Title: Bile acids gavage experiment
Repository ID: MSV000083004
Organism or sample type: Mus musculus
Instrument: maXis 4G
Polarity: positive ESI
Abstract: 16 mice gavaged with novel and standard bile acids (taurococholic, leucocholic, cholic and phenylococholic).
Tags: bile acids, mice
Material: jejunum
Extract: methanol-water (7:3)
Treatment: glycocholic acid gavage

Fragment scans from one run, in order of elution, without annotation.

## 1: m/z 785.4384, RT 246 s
| m/z | rel. int. |
|---|---|
| 126.0221 | 5 |
| 462.2636 | 14 |
| 463.2728 | 5 |
| 480.2759 | 100 |
| 481.2801 | 27 |
| 482.2746 | 7 |
| 498.2872 | 23 |
| 499.2884 | 11 |
| 500.2910 | 4 |
| 516.2986 | 21 |
| 517.3016 | 9 |
| 533.3243 | 4 |
| 538.2772 | 14 |
| 539.2763 | 8 |

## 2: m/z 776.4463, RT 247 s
| m/z | rel. int. |
|---|---|
| 126.0223 | 4 |
| 337.2502 | 3 |
| 355.2605 | 3 |
| 462.2646 | 23 |
| 463.2673 | 6 |
| 480.2748 | 100 |
| 481.2779 | 30 |
| 482.2759 | 9 |
| 498.2861 | 21 |
| 499.2887 | 6 |
| 516.2959 | 8 |

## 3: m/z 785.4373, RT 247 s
| m/z | rel. int. |
|---|---|
| 126.0222 | 4 |
| 462.2647 | 17 |
| 463.2622 | 6 |
| 480.2751 | 100 |
| 481.2807 | 32 |
| 482.2725 | 11 |
| 498.2847 | 28 |
| 499.2860 | 8 |
| 500.2862 | 4 |
| 516.2957 | 20 |
| 517.2983 | 9 |
| 533.3184 | 5 |
| 534.3361 | 3 |
| 538.2767 | 22 |
| 539.2797 | 7 |
| 540.2794 | 4 |

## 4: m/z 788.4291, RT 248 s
| m/z | rel. int. |
|---|---|
| 126.0228 | 21 |
| 148.0081 | 17 |
| 161.1313 | 18 |
| 197.1260 | 11 |
| 217.1167 | 11 |
| 242.1444 | 11 |
| 263.1401 | 15 |
| 272.1575 | 39 |
| 277.1477 | 11 |
| 316.1539 | 13 |
| 337.2585 | 11 |
| 355.2661 | 25 |
| 361.2223 | 14 |
| 370.2056 | 25 |
| 419.2250 | 19 |
| 462.2651 | 55 |
| 463.2673 | 25 |
| 480.2794 | 100 |
| 481.2819 | 42 |
| 482.2711 | 22 |
| 502.2603 | 15 |
| 503.2611 | 12 |
| 517.2798 | 20 |
| 518.2737 | 16 |
| 520.2814 | 21 |
| 538.2817 | 90 |
| 539.2750 | 24 |
| 540.2770 | 11 |

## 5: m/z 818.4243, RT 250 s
| m/z | rel. int. |
|---|---|
| 120.0875 | 6 |
| 126.0256 | 8 |
| 299.1736 | 6 |
| 300.1485 | 5 |
| 301.1183 | 6 |
| 305.1442 | 9 |
| 313.1446 | 5 |
| 337.2569 | 7 |
| 355.2523 | 8 |
| 390.7227 | 8 |
| 426.2302 | 5 |
| 453.7530 | 6 |
| 462.2654 | 24 |
| 463.2726 | 15 |
| 480.2750 | 100 |
| 481.2790 | 27 |
| 498.3002 | 14 |
| 499.2920 | 5 |
| 500.2805 | 5 |
| 516.2919 | 8 |
| 544.2779 | 24 |
| 545.2456 | 5 |
| 558.2852 | 9 |
| 601.3710 | 7 |
| 602.3549 | 10 |
| 609.3179 | 5 |
| 815.4286 | 13 |
| 816.4205 | 7 |

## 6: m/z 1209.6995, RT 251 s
| m/z | rel. int. |
|---|---|
| 257.1502 | 6 |
| 343.2036 | 6 |
| 352.1701 | 8 |
| 358.2617 | 8 |
| 464.2659 | 10 |
| 480.1925 | 7 |
| 480.2737 | 53 |
| 481.2751 | 9 |
| 482.2684 | 7 |
| 496.2697 | 14 |
| 498.2753 | 17 |
| 514.2773 | 10 |
| 516.3054 | 13 |
| 517.2995 | 9 |
| 518.3113 | 6 |
| 532.2880 | 10 |
| 533.3121 | 14 |
| 689.4045 | 10 |
| 829.4495 | 6 |
| 1013.5688 | 7 |
| 1029.5721 | 11 |
| 1030.5901 | 9 |
| 1031.5912 | 100 |
| 1032.5889 | 61 |
| 1033.5822 | 29 |
| 1034.6106 | 15 |
| 1043.5735 | 7 |
| 1053.5703 | 9 |

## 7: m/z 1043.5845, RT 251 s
| m/z | rel. int. |
|---|---|
| 462.2649 | 12 |
| 478.2602 | 14 |
| 480.2748 | 100 |
| 481.2805 | 35 |
| 482.2792 | 8 |
| 496.2652 | 23 |
| 498.2893 | 37 |
| 499.2991 | 8 |
| 500.2756 | 5 |
| 514.2787 | 17 |
| 516.2959 | 40 |
| 517.3068 | 13 |
| 518.3105 | 6 |
| 530.2686 | 5 |
| 531.3126 | 5 |
| 532.2969 | 37 |
| 533.3025 | 14 |
| 534.3178 | 5 |
| 538.2805 | 35 |
| 539.2823 | 9 |
| 540.2803 | 9 |
| 1029.5573 | 9 |
| 1029.5844 | 9 |
| 1031.5887 | 87 |
| 1032.4971 | 5 |
| 1032.5985 | 60 |
| 1033.5881 | 33 |
| 1034.5968 | 12 |

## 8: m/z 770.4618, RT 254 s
| m/z | rel. int. |
|---|---|
| 126.0220 | 30 |
| 229.1504 | 3 |
| 319.2402 | 4 |
| 337.2505 | 16 |
| 338.2516 | 3 |
| 355.2597 | 14 |
| 373.2707 | 3 |
| 450.2631 | 3 |
| 460.2449 | 3 |
| 462.2648 | 47 |
| 463.2671 | 10 |
| 478.2609 | 4 |
| 480.2763 | 100 |
| 481.2793 | 23 |
| 496.2724 | 9 |
| 498.2873 | 13 |

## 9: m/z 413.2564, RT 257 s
| m/z | rel. int. |
|---|---|
| 86.0971 | 5 |
| 145.0297 | 16 |
| 147.0442 | 29 |
| 148.0475 | 4 |
| 155.0829 | 4 |
| 177.0539 | 100 |
| 178.0571 | 13 |
| 199.1804 | 5 |
| 218.1162 | 4 |
| 227.1750 | 3 |
| 235.1429 | 9 |
| 236.1441 | 4 |
| 265.1540 | 8 |
| 266.1586 | 6 |
| 284.1216 | 5 |
| 397.2080 | 3 |

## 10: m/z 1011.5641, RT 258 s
| m/z | rel. int. |
|---|---|
| 126.0221 | 5 |
| 460.2523 | 5 |
| 462.2633 | 11 |
| 463.2698 | 4 |
| 478.2592 | 15 |
| 479.2597 | 4 |
| 480.2759 | 32 |
| 481.2797 | 11 |
| 496.2703 | 100 |
| 497.2729 | 30 |
| 498.2841 | 22 |
| 499.2908 | 7 |
| 516.2947 | 3 |
| 886.5462 | 4 |
| 1011.5594 | 3 |

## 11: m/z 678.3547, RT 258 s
| m/z | rel. int. |
|---|---|
| 120.0820 | 7 |
| 126.0221 | 9 |
| 127.0891 | 5 |
| 136.0733 | 4 |
| 155.0827 | 18 |
| 199.1457 | 4 |
| 199.1828 | 4 |
| 208.0634 | 3 |
| 211.1420 | 4 |
| 213.1635 | 6 |
| 227.1417 | 11 |
| 227.1770 | 4 |
| 242.1967 | 3 |
| 297.1255 | 10 |
| 302.1480 | 11 |
| 319.2401 | 9 |
| 337.2519 | 31 |
| 338.2520 | 13 |
| 355.2635 | 5 |
| 451.2012 | 28 |
| 462.2644 | 100 |
| 463.2667 | 28 |
| 464.2663 | 10 |
| 478.2625 | 3 |
| 480.2759 | 16 |
| 481.2842 | 6 |
| 498.2832 | 4 |

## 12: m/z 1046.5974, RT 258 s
| m/z | rel. int. |
|---|---|
| 462.2715 | 11 |
| 478.2602 | 16 |
| 480.2735 | 49 |
| 481.2836 | 10 |
| 482.2901 | 8 |
| 496.2709 | 100 |
| 497.2782 | 31 |
| 498.2815 | 27 |
| 499.2918 | 10 |
| 514.2842 | 39 |
| 515.2889 | 7 |
| 516.2941 | 49 |
| 517.3058 | 20 |
| 518.2610 | 8 |
| 531.3088 | 29 |
| 532.2934 | 74 |
| 533.3226 | 42 |
| 534.3372 | 9 |
| 538.2776 | 8 |
| 539.2924 | 7 |
| 991.5540 | 7 |
| 1011.5677 | 28 |
| 1012.5696 | 17 |
| 1013.5725 | 8 |
| 1029.5774 | 9 |
| 1031.5906 | 43 |
| 1032.5948 | 21 |
| 1033.5696 | 18 |

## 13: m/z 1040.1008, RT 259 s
| m/z | rel. int. |
|---|---|
| 462.2634 | 16 |
| 478.2703 | 6 |
| 480.2786 | 50 |
| 481.2761 | 32 |
| 482.2668 | 8 |
| 496.2706 | 100 |
| 497.2752 | 25 |
| 498.2802 | 38 |
| 500.2866 | 7 |
| 514.2818 | 19 |
| 516.2944 | 29 |
| 517.3024 | 9 |
| 518.2772 | 7 |
| 531.3231 | 12 |
| 532.2991 | 7 |
| 533.3138 | 10 |
| 536.2605 | 7 |
| 538.2795 | 17 |
| 539.2806 | 7 |
| 1011.5705 | 24 |
| 1012.5721 | 12 |
| 1013.5723 | 8 |
| 1014.5770 | 8 |
| 1029.5742 | 12 |
| 1031.5895 | 42 |
| 1032.5944 | 25 |
| 1033.6074 | 11 |
| 1034.5930 | 7 |

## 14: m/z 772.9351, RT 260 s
| m/z | rel. int. |
|---|---|
| 126.0225 | 6 |
| 337.2500 | 4 |
| 460.2459 | 7 |
| 462.2655 | 35 |
| 463.2689 | 8 |
| 464.2767 | 7 |
| 465.2778 | 4 |
| 478.2581 | 8 |
| 479.2591 | 3 |
| 480.2745 | 100 |
| 481.2763 | 26 |
| 482.2820 | 9 |
| 496.2687 | 38 |
| 497.2734 | 14 |
| 498.2871 | 32 |
| 499.2825 | 10 |
| 514.2913 | 8 |
| 515.2780 | 4 |
| 516.2941 | 8 |
| 517.3111 | 4 |
| 518.2614 | 4 |

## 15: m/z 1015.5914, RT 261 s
| m/z | rel. int. |
|---|---|
| 126.0236 | 3 |
| 337.2514 | 4 |
| 460.2516 | 8 |
| 461.2558 | 4 |
| 462.2650 | 43 |
| 463.2687 | 14 |
| 464.2812 | 91 |
| 465.2848 | 30 |
| 466.2817 | 7 |
| 478.2609 | 22 |
| 479.2666 | 5 |
| 480.2760 | 100 |
| 481.2806 | 29 |
| 482.2872 | 25 |
| 483.2961 | 6 |
| 496.2712 | 80 |
| 497.2730 | 28 |
| 498.2854 | 51 |
| 499.2880 | 16 |
| 500.3020 | 12 |
| 501.2986 | 4 |
| 514.2818 | 10 |
| 515.2819 | 4 |
| 516.2985 | 19 |
| 517.3029 | 7 |
| 1015.6018 | 4 |

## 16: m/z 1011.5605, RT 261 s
| m/z | rel. int. |
|---|---|
| 337.2494 | 5 |
| 460.2495 | 11 |
| 461.2545 | 3 |
| 462.2655 | 59 |
| 463.2681 | 11 |
| 464.2804 | 65 |
| 465.2841 | 12 |
| 478.2604 | 33 |
| 479.2630 | 9 |
| 480.2766 | 80 |
| 481.2802 | 15 |
| 482.2888 | 16 |
| 496.2705 | 100 |
| 497.2738 | 26 |
| 498.2866 | 53 |
| 499.2846 | 7 |
| 500.3013 | 5 |
| 514.2825 | 20 |
| 515.2898 | 4 |
| 516.2990 | 17 |
| 517.2962 | 5 |

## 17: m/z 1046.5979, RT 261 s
| m/z | rel. int. |
|---|---|
| 448.3080 | 8 |
| 460.2479 | 7 |
| 462.2666 | 73 |
| 463.2721 | 22 |
| 464.2814 | 28 |
| 465.2877 | 7 |
| 478.2668 | 19 |
| 480.2752 | 86 |
| 481.2839 | 29 |
| 482.2807 | 9 |
| 496.2731 | 48 |
| 497.2761 | 10 |
| 498.2868 | 96 |
| 499.2889 | 26 |
| 500.2915 | 11 |
| 514.2848 | 24 |
| 515.2922 | 8 |
| 516.2336 | 6 |
| 516.2977 | 100 |
| 517.3069 | 22 |
| 518.3007 | 7 |
| 531.3068 | 10 |
| 532.3090 | 8 |
| 533.3223 | 23 |
| 538.2826 | 21 |
| 539.2864 | 12 |
| 1031.5848 | 9 |
| 1032.5857 | 7 |

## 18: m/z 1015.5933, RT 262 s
| m/z | rel. int. |
|---|---|
| 337.2509 | 8 |
| 460.2470 | 6 |
| 462.2645 | 100 |
| 463.2685 | 32 |
| 464.2781 | 35 |
| 465.2806 | 10 |
| 478.2600 | 11 |
| 479.2633 | 4 |
| 480.2748 | 83 |
| 481.2782 | 27 |
| 482.2849 | 11 |
| 496.2712 | 17 |
| 497.2734 | 5 |
| 498.2856 | 60 |
| 499.2882 | 17 |
| 500.2883 | 7 |
| 514.2806 | 6 |
| 516.2969 | 28 |
| 517.2981 | 7 |

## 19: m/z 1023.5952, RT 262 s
| m/z | rel. int. |
|---|---|
| 462.2657 | 26 |
| 463.2703 | 9 |
| 464.2797 | 9 |
| 478.2540 | 5 |
| 480.2743 | 42 |
| 481.2770 | 14 |
| 482.2858 | 7 |
| 496.2702 | 32 |
| 497.2753 | 10 |
| 498.2859 | 92 |
| 499.2885 | 24 |
| 500.2964 | 12 |
| 501.2956 | 4 |
| 514.2771 | 17 |
| 515.2792 | 5 |
| 516.2975 | 100 |
| 517.2994 | 35 |
| 518.2978 | 10 |
| 533.3193 | 10 |
| 995.5706 | 5 |
| 1011.5430 | 6 |
| 1012.5811 | 7 |
| 1013.5735 | 9 |
| 1014.5872 | 8 |
| 1015.5912 | 44 |
| 1016.5955 | 23 |
| 1017.5987 | 13 |
| 1018.6067 | 5 |

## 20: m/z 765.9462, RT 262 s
| m/z | rel. int. |
|---|---|
| 337.2501 | 6 |
| 462.2637 | 100 |
| 463.2685 | 29 |
| 464.2789 | 34 |
| 465.2846 | 7 |
| 478.2588 | 7 |
| 480.2758 | 69 |
| 481.2797 | 19 |
| 482.2840 | 7 |
| 496.2701 | 8 |
| 498.2852 | 71 |
| 499.2892 | 20 |
| 500.2880 | 6 |
| 514.2796 | 5 |
| 516.2955 | 41 |
| 517.2981 | 12 |

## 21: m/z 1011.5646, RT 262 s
| m/z | rel. int. |
|---|---|
| 337.2506 | 9 |
| 460.2464 | 7 |
| 462.2644 | 100 |
| 463.2676 | 15 |
| 464.2826 | 20 |
| 465.2807 | 4 |
| 478.2590 | 17 |
| 479.2605 | 4 |
| 480.2756 | 81 |
| 481.2781 | 14 |
| 482.2857 | 4 |
| 496.2695 | 18 |
| 497.2746 | 4 |
| 498.2862 | 58 |
| 499.2898 | 12 |
| 514.2775 | 7 |
| 516.2978 | 26 |
| 517.3016 | 3 |

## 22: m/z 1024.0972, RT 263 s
| m/z | rel. int. |
|---|---|
| 462.2668 | 21 |
| 463.2731 | 7 |
| 464.2718 | 5 |
| 480.2755 | 46 |
| 481.2754 | 8 |
| 482.2900 | 4 |
| 483.2837 | 3 |
| 496.2709 | 10 |
| 498.2862 | 83 |
| 499.2912 | 19 |
| 500.2850 | 7 |
| 514.2812 | 7 |
| 516.2975 | 100 |
| 517.3014 | 27 |
| 518.2973 | 11 |
| 533.3242 | 3 |
| 1011.5672 | 3 |
| 1012.5682 | 3 |
| 1013.5829 | 6 |
| 1014.5833 | 5 |
| 1015.5959 | 44 |
| 1016.6004 | 28 |
| 1017.6035 | 15 |
| 1018.6103 | 4 |

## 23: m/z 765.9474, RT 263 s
| m/z | rel. int. |
|---|---|
| 337.2491 | 10 |
| 338.2505 | 3 |
| 462.2645 | 100 |
| 463.2676 | 29 |
| 464.2752 | 22 |
| 465.2826 | 4 |
| 478.2603 | 3 |
| 480.2749 | 73 |
| 481.2777 | 19 |
| 482.2795 | 7 |
| 496.2659 | 3 |
| 498.2861 | 72 |
| 499.2901 | 21 |
| 500.2897 | 6 |
| 516.2961 | 41 |
| 517.2982 | 14 |
| 518.2993 | 4 |

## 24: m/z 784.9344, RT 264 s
| m/z | rel. int. |
|---|---|
| 195.1011 | 3 |
| 337.2503 | 9 |
| 357.1867 | 4 |
| 460.2503 | 4 |
| 462.2629 | 85 |
| 463.2679 | 25 |
| 464.2417 | 5 |
| 464.2832 | 10 |
| 480.2766 | 53 |
| 481.2743 | 12 |
| 482.2856 | 10 |
| 495.2644 | 3 |
| 496.2793 | 4 |
| 498.2881 | 56 |
| 499.2957 | 19 |
| 500.2850 | 8 |
| 516.2985 | 32 |
| 517.2926 | 6 |
| 518.2957 | 7 |
| 520.2675 | 10 |
| 521.2717 | 5 |
| 533.3224 | 5 |
| 536.2610 | 6 |
| 536.3397 | 3 |
| 538.2777 | 100 |
| 539.2808 | 33 |
| 540.2923 | 8 |
| 573.7484 | 4 |

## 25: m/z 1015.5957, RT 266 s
| m/z | rel. int. |
|---|---|
| 337.2544 | 8 |
| 462.2654 | 100 |
| 463.2693 | 31 |
| 464.2708 | 9 |
| 465.2708 | 3 |
| 480.2764 | 68 |
| 481.2772 | 22 |
| 482.2740 | 9 |
| 498.2859 | 65 |
| 499.2906 | 20 |
| 500.2887 | 6 |
| 516.2980 | 29 |
| 517.2939 | 7 |
| 518.3046 | 5 |

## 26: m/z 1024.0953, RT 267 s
| m/z | rel. int. |
|---|---|
| 337.2560 | 3 |
| 462.2177 | 3 |
| 462.2628 | 44 |
| 463.2715 | 10 |
| 480.2775 | 51 |
| 481.2828 | 11 |
| 482.2828 | 5 |
| 498.2880 | 88 |
| 499.2919 | 26 |
| 500.2851 | 14 |
| 512.3432 | 6 |
| 513.3398 | 3 |
| 516.2972 | 100 |
| 517.3007 | 31 |
| 518.2999 | 9 |
| 519.2986 | 4 |
| 1013.5869 | 3 |
| 1015.5922 | 28 |
| 1016.5897 | 21 |
| 1017.5971 | 8 |
| 1018.6382 | 3 |

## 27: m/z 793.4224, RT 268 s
| m/z | rel. int. |
|---|---|
| 86.0978 | 5 |
| 135.1229 | 6 |
| 199.1489 | 5 |
| 209.1390 | 5 |
| 213.1196 | 5 |
| 215.1442 | 6 |
| 291.1593 | 5 |
| 314.1440 | 6 |
| 337.2509 | 13 |
| 338.2540 | 8 |
| 462.2627 | 100 |
| 463.2688 | 44 |
| 464.2709 | 11 |
| 480.2731 | 47 |
| 481.2922 | 16 |
| 482.2743 | 20 |
| 498.2863 | 43 |
| 499.2871 | 21 |
| 516.1699 | 6 |
| 516.2990 | 48 |
| 517.2992 | 15 |
| 518.2902 | 11 |
| 533.3247 | 22 |
| 536.1917 | 5 |
| 538.2748 | 27 |
| 539.2708 | 5 |
| 540.2865 | 6 |
| 793.4172 | 5 |

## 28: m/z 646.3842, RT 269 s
| m/z | rel. int. |
|---|---|
| 86.1006 | 6 |
| 133.1093 | 4 |
| 134.0855 | 4 |
| 155.0787 | 3 |
| 169.0933 | 7 |
| 199.1811 | 5 |
| 201.1260 | 4 |
| 215.1383 | 100 |
| 216.1426 | 16 |
| 227.1759 | 31 |
| 229.1505 | 6 |
| 229.1797 | 4 |
| 252.1239 | 3 |
| 268.1635 | 4 |
| 286.1735 | 16 |
| 287.1733 | 4 |
| 318.1750 | 6 |
| 337.2536 | 5 |
| 340.2594 | 5 |
| 382.2050 | 4 |
| 453.2743 | 4 |
| 462.2651 | 18 |
| 463.2633 | 12 |
| 480.2747 | 10 |
| 482.2755 | 4 |
| 498.2914 | 5 |
| 514.2671 | 4 |
| 568.2762 | 6 |

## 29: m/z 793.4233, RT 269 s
| m/z | rel. int. |
|---|---|
| 126.0259 | 7 |
| 147.0821 | 6 |
| 187.1551 | 5 |
| 209.1483 | 6 |
| 319.2446 | 4 |
| 337.2450 | 13 |
| 462.2664 | 100 |
| 463.2694 | 39 |
| 464.2631 | 17 |
| 480.2772 | 56 |
| 481.2705 | 14 |
| 498.2819 | 50 |
| 499.2874 | 10 |
| 516.2931 | 26 |
| 517.2830 | 7 |
| 517.3093 | 10 |
| 518.3010 | 4 |
| 520.2708 | 6 |
| 533.3226 | 20 |
| 534.3408 | 8 |
| 538.2798 | 33 |
| 539.2949 | 12 |
| 545.3232 | 6 |
| 546.2836 | 5 |
| 551.2347 | 4 |
| 554.2495 | 6 |
| 560.3163 | 10 |
| 626.7831 | 5 |

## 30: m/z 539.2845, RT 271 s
| m/z | rel. int. |
|---|---|
| 126.0232 | 7 |
| 148.0038 | 100 |
| 149.0049 | 12 |
| 199.1454 | 8 |
| 208.0641 | 10 |
| 209.1291 | 8 |
| 319.2369 | 12 |
| 320.2413 | 6 |
| 337.2497 | 23 |
| 338.2521 | 11 |
| 359.2359 | 7 |
| 377.2392 | 16 |
| 395.2505 | 36 |
| 413.2590 | 30 |
| 414.2651 | 16 |
| 462.2614 | 14 |
| 465.2685 | 8 |
| 474.2411 | 7 |
| 484.2435 | 48 |
| 485.2421 | 8 |
| 485.2740 | 8 |
| 486.2529 | 6 |
| 502.2625 | 16 |
| 504.2591 | 6 |
| 516.1844 | 6 |
| 520.2714 | 13 |
| 521.2668 | 10 |
| 521.3016 | 10 |

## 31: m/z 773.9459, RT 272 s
| m/z | rel. int. |
|---|---|
| 337.2506 | 10 |
| 462.2646 | 100 |
| 463.2682 | 29 |
| 464.2690 | 9 |
| 480.2753 | 81 |
| 481.2783 | 24 |
| 482.2772 | 7 |
| 498.2852 | 73 |
| 499.2904 | 23 |
| 500.2885 | 7 |
| 516.2962 | 44 |
| 517.2996 | 13 |
| 518.2945 | 4 |

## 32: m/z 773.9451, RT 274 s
| m/z | rel. int. |
|---|---|
| 337.2511 | 10 |
| 462.2653 | 100 |
| 463.2682 | 32 |
| 464.2654 | 10 |
| 480.2756 | 83 |
| 481.2789 | 22 |
| 482.2752 | 6 |
| 498.2868 | 75 |
| 499.2889 | 22 |
| 500.2881 | 6 |
| 516.2968 | 41 |
| 517.3006 | 12 |
| 518.3010 | 4 |

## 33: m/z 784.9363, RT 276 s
| m/z | rel. int. |
|---|---|
| 177.0783 | 3 |
| 185.1508 | 3 |
| 319.2514 | 4 |
| 337.2533 | 8 |
| 413.2589 | 5 |
| 462.2648 | 68 |
| 463.2700 | 28 |
| 464.2661 | 8 |
| 465.2649 | 5 |
| 480.2762 | 57 |
| 481.2789 | 21 |
| 482.2786 | 6 |
| 498.2866 | 63 |
| 499.2913 | 17 |
| 500.2956 | 5 |
| 501.2936 | 3 |
| 502.2923 | 4 |
| 516.2976 | 41 |
| 517.2921 | 7 |
| 520.2750 | 11 |
| 533.3225 | 5 |
| 533.3590 | 3 |
| 538.2761 | 100 |
| 539.2806 | 38 |
| 540.2789 | 10 |
| 541.2867 | 5 |
| 572.3762 | 4 |

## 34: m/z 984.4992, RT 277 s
| m/z | rel. int. |
|---|---|
| 337.2526 | 13 |
| 338.2588 | 3 |
| 406.2942 | 5 |
| 462.2649 | 100 |
| 463.2685 | 30 |
| 464.2665 | 10 |
| 465.2592 | 6 |
| 471.3663 | 3 |
| 480.2789 | 61 |
| 481.2812 | 16 |
| 482.2836 | 7 |
| 498.2892 | 46 |
| 499.2890 | 13 |
| 500.2906 | 3 |
| 516.2974 | 25 |
| 517.3105 | 6 |

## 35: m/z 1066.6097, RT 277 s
| m/z | rel. int. |
|---|---|
| 102.0573 | 8 |
| 247.1498 | 7 |
| 306.2069 | 6 |
| 462.2701 | 26 |
| 463.2659 | 7 |
| 464.2580 | 10 |
| 480.2784 | 62 |
| 481.2671 | 9 |
| 498.2885 | 65 |
| 499.2927 | 10 |
| 500.2927 | 9 |
| 501.2838 | 6 |
| 516.2407 | 11 |
| 516.2985 | 100 |
| 517.2979 | 34 |
| 518.3101 | 8 |
| 533.3162 | 33 |
| 538.2725 | 6 |
| 548.2779 | 6 |
| 550.3086 | 6 |
| 594.4340 | 6 |
| 595.2056 | 10 |
| 924.5681 | 8 |
| 925.5954 | 6 |
| 1031.5952 | 47 |
| 1032.6047 | 27 |
| 1033.6071 | 13 |
| 1053.5709 | 8 |

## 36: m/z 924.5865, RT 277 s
| m/z | rel. int. |
|---|---|
| 462.2641 | 14 |
| 463.2686 | 6 |
| 480.2767 | 12 |
| 498.2859 | 7 |
| 516.2910 | 3 |
| 922.0129 | 100 |
| 923.0158 | 27 |

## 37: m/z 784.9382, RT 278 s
| m/z | rel. int. |
|---|---|
| 120.0829 | 5 |
| 337.2468 | 8 |
| 338.2521 | 4 |
| 340.2673 | 3 |
| 462.2650 | 90 |
| 463.2708 | 23 |
| 464.2614 | 5 |
| 480.2247 | 3 |
| 480.2766 | 65 |
| 481.2773 | 13 |
| 482.2625 | 6 |
| 498.2880 | 60 |
| 499.2488 | 3 |
| 499.2900 | 22 |
| 500.2874 | 8 |
| 501.2807 | 3 |
| 516.2963 | 41 |
| 517.2972 | 9 |
| 518.2970 | 5 |
| 520.2784 | 6 |
| 533.3289 | 6 |
| 537.3331 | 4 |
| 537.3900 | 26 |
| 538.2759 | 100 |
| 538.3936 | 14 |
| 539.2856 | 43 |
| 540.2808 | 10 |
| 541.2761 | 4 |

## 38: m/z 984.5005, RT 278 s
| m/z | rel. int. |
|---|---|
| 209.1362 | 3 |
| 337.2493 | 11 |
| 338.2556 | 3 |
| 462.2635 | 100 |
| 463.2717 | 26 |
| 464.2714 | 17 |
| 471.3372 | 3 |
| 480.2743 | 68 |
| 481.2801 | 19 |
| 482.2769 | 8 |
| 498.2870 | 59 |
| 499.2816 | 14 |
| 500.2916 | 6 |
| 501.3070 | 3 |
| 516.2960 | 41 |
| 517.2966 | 11 |
| 518.2980 | 6 |

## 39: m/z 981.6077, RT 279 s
| m/z | rel. int. |
|---|---|
| 337.2559 | 8 |
| 462.2649 | 100 |
| 463.2695 | 26 |
| 464.2724 | 14 |
| 480.2764 | 69 |
| 481.2767 | 18 |
| 482.2754 | 5 |
| 483.2852 | 4 |
| 498.2294 | 3 |
| 498.2875 | 62 |
| 499.2862 | 18 |
| 500.2839 | 6 |
| 516.2947 | 26 |
| 517.3008 | 10 |

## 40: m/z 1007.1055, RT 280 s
| m/z | rel. int. |
|---|---|
| 139.1074 | 5 |
| 163.0545 | 7 |
| 461.2913 | 6 |
| 462.2613 | 40 |
| 463.2695 | 20 |
| 480.2746 | 45 |
| 481.2747 | 14 |
| 482.2993 | 16 |
| 489.2998 | 10 |
| 490.2932 | 6 |
| 496.2599 | 7 |
| 497.2762 | 6 |
| 498.2870 | 73 |
| 499.2776 | 16 |
| 500.2954 | 10 |
| 501.2847 | 9 |
| 516.2975 | 100 |
| 517.2969 | 37 |
| 518.2949 | 12 |
| 519.2979 | 8 |
| 533.3149 | 17 |
| 538.2763 | 10 |
| 565.3793 | 6 |
| 568.2747 | 5 |
| 839.4568 | 7 |
| 981.6071 | 10 |
| 983.5656 | 5 |
| 1003.5844 | 8 |

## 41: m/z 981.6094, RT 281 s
| m/z | rel. int. |
|---|---|
| 86.0972 | 3 |
| 158.0594 | 3 |
| 175.1463 | 4 |
| 334.0842 | 3 |
| 337.2503 | 19 |
| 448.3331 | 3 |
| 457.1492 | 3 |
| 462.2632 | 100 |
| 463.2665 | 35 |
| 464.2729 | 11 |
| 465.3111 | 3 |
| 466.1827 | 4 |
| 466.2881 | 3 |
| 480.2740 | 62 |
| 481.2726 | 12 |
| 482.2638 | 4 |
| 498.2841 | 50 |
| 499.2872 | 19 |
| 500.2760 | 4 |
| 516.2936 | 27 |
| 517.3022 | 9 |
| 521.2737 | 3 |
| 554.2305 | 3 |
| 726.2693 | 3 |
| 981.6130 | 5 |

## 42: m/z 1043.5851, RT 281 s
| m/z | rel. int. |
|---|---|
| 462.2579 | 17 |
| 464.2769 | 5 |
| 480.2745 | 28 |
| 481.2827 | 6 |
| 498.2883 | 50 |
| 499.2964 | 13 |
| 500.2843 | 4 |
| 516.2950 | 64 |
| 517.3019 | 15 |
| 519.2998 | 3 |
| 533.3246 | 47 |
| 534.3298 | 9 |
| 535.3301 | 7 |
| 538.2759 | 12 |
| 539.2807 | 4 |
| 565.3939 | 10 |
| 1013.6006 | 5 |
| 1015.5903 | 6 |
| 1016.5859 | 4 |
| 1031.5913 | 100 |
| 1032.5951 | 61 |
| 1033.5961 | 35 |
| 1034.5785 | 8 |
| 1035.6129 | 3 |
| 1037.5780 | 3 |

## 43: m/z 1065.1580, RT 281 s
| m/z | rel. int. |
|---|---|
| 462.2104 | 3 |
| 462.2653 | 18 |
| 463.2653 | 12 |
| 480.2747 | 19 |
| 481.2950 | 4 |
| 498.2850 | 21 |
| 499.2869 | 8 |
| 500.2935 | 3 |
| 501.2902 | 4 |
| 516.2980 | 31 |
| 517.3015 | 13 |
| 533.3219 | 20 |
| 534.3357 | 7 |
| 535.3317 | 7 |
| 538.2790 | 8 |
| 565.3958 | 100 |
| 566.3937 | 34 |
| 567.4001 | 9 |
| 950.4579 | 4 |
| 1013.5836 | 3 |
| 1031.5964 | 24 |
| 1032.5930 | 15 |
| 1033.5753 | 10 |
| 1048.6174 | 4 |
| 1051.5264 | 4 |
| 1053.5712 | 6 |
| 1054.5557 | 3 |
| 1056.5955 | 3 |

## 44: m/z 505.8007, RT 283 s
| m/z | rel. int. |
|---|---|
| 126.0211 | 18 |
| 171.1504 | 21 |
| 193.1203 | 13 |
| 199.1411 | 30 |
| 200.1444 | 8 |
| 201.1040 | 25 |
| 201.1656 | 9 |
| 211.1397 | 12 |
| 215.1366 | 8 |
| 229.1001 | 21 |
| 229.1545 | 100 |
| 230.1557 | 13 |
| 243.1292 | 7 |
| 261.0873 | 8 |
| 275.2047 | 8 |
| 312.2210 | 8 |
| 337.2480 | 12 |
| 355.2594 | 10 |
| 358.1378 | 29 |
| 360.1458 | 10 |
| 450.2604 | 10 |
| 451.2731 | 9 |
| 462.2615 | 40 |
| 463.2708 | 12 |
| 464.2754 | 21 |
| 471.2257 | 27 |
| 472.2320 | 8 |
| 504.2638 | 10 |

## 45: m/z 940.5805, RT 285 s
| m/z | rel. int. |
|---|---|
| 126.0197 | 4 |
| 213.0967 | 5 |
| 241.1903 | 4 |
| 299.1467 | 4 |
| 319.2482 | 8 |
| 326.1805 | 5 |
| 337.2491 | 6 |
| 338.2441 | 7 |
| 352.1302 | 4 |
| 462.2645 | 100 |
| 463.2707 | 37 |
| 464.2631 | 17 |
| 477.2359 | 5 |
| 480.2757 | 58 |
| 481.2819 | 14 |
| 482.2775 | 8 |
| 498.2860 | 58 |
| 499.2931 | 26 |
| 500.2896 | 7 |
| 516.2943 | 45 |
| 517.3061 | 15 |
| 518.2930 | 5 |
| 533.3099 | 6 |
| 534.3333 | 6 |
| 638.3156 | 4 |
| 679.3535 | 4 |
| 681.3592 | 4 |
| 916.5083 | 4 |

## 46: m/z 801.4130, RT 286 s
| m/z | rel. int. |
|---|---|
| 211.1418 | 6 |
| 264.1380 | 8 |
| 296.2325 | 5 |
| 302.1428 | 5 |
| 313.1771 | 5 |
| 337.1798 | 6 |
| 424.2085 | 6 |
| 462.2650 | 100 |
| 463.2712 | 13 |
| 464.2608 | 10 |
| 480.2737 | 72 |
| 481.2127 | 6 |
| 481.2780 | 18 |
| 482.2806 | 8 |
| 498.2863 | 60 |
| 499.2843 | 35 |
| 500.3056 | 5 |
| 511.2616 | 6 |
| 514.2960 | 5 |
| 516.2965 | 47 |
| 517.3046 | 23 |
| 522.2982 | 5 |
| 524.2050 | 5 |
| 533.3168 | 11 |
| 534.3196 | 5 |
| 538.2896 | 13 |
| 539.2946 | 6 |
| 551.1935 | 9 |

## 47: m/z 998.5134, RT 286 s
| m/z | rel. int. |
|---|---|
| 337.2498 | 12 |
| 462.2654 | 100 |
| 463.2696 | 29 |
| 464.2751 | 11 |
| 480.2763 | 56 |
| 481.2771 | 16 |
| 482.2855 | 6 |
| 498.2879 | 34 |
| 499.2872 | 11 |
| 500.2926 | 4 |
| 516.2968 | 16 |
| 517.2999 | 4 |

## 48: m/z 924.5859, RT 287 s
| m/z | rel. int. |
|---|---|
| 319.2357 | 3 |
| 337.2567 | 7 |
| 462.2660 | 54 |
| 463.2711 | 19 |
| 464.2737 | 9 |
| 480.2748 | 32 |
| 481.2752 | 9 |
| 482.2827 | 7 |
| 498.2890 | 20 |
| 499.2912 | 7 |
| 516.2975 | 11 |
| 517.2905 | 4 |
| 922.0092 | 100 |
| 923.0153 | 23 |

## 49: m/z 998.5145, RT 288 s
| m/z | rel. int. |
|---|---|
| 307.1877 | 3 |
| 337.2492 | 14 |
| 338.2516 | 3 |
| 462.2660 | 100 |
| 463.2696 | 33 |
| 464.2741 | 14 |
| 480.2755 | 73 |
| 481.2798 | 19 |
| 482.2802 | 8 |
| 498.2867 | 40 |
| 499.2924 | 14 |
| 500.2926 | 4 |
| 516.3001 | 16 |
| 517.2986 | 5 |

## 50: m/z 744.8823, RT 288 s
| m/z | rel. int. |
|---|---|
| 86.0968 | 6 |
| 130.0486 | 25 |
| 147.0769 | 100 |
| 147.1164 | 4 |
| 148.0785 | 16 |
| 185.1639 | 19 |
| 201.1202 | 5 |
| 213.1572 | 11 |
| 229.1005 | 10 |
| 229.1553 | 5 |
| 230.1074 | 5 |
| 242.1465 | 4 |
| 243.1427 | 10 |
| 260.1599 | 71 |
| 261.1648 | 10 |
| 328.1795 | 4 |
| 356.2726 | 4 |
| 462.2632 | 16 |
| 463.2814 | 4 |
| 480.2728 | 11 |
| 488.2516 | 72 |
| 489.2505 | 35 |
| 490.2529 | 16 |
| 498.2870 | 12 |
| 500.2907 | 4 |
| 550.2878 | 5 |
| 601.3412 | 5 |
| 744.8752 | 5 |

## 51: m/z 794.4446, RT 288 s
| m/z | rel. int. |
|---|---|
| 229.1488 | 14 |
| 249.1203 | 35 |
| 261.1228 | 12 |
| 263.1377 | 84 |
| 264.1426 | 14 |
| 362.2030 | 18 |
| 401.2166 | 16 |
| 419.2238 | 69 |
| 420.2361 | 15 |
| 462.2662 | 100 |
| 463.2658 | 25 |
| 464.2657 | 20 |
| 480.2726 | 37 |
| 481.2796 | 14 |
| 484.2466 | 11 |
| 498.2840 | 31 |
| 499.2883 | 15 |
| 500.2147 | 16 |
| 502.2527 | 14 |
| 504.3123 | 23 |
| 505.3210 | 14 |
| 514.3094 | 17 |
| 516.2988 | 21 |
| 520.2783 | 24 |
| 532.3075 | 42 |
| 533.3095 | 15 |
| 538.2800 | 60 |
| 539.2783 | 28 |
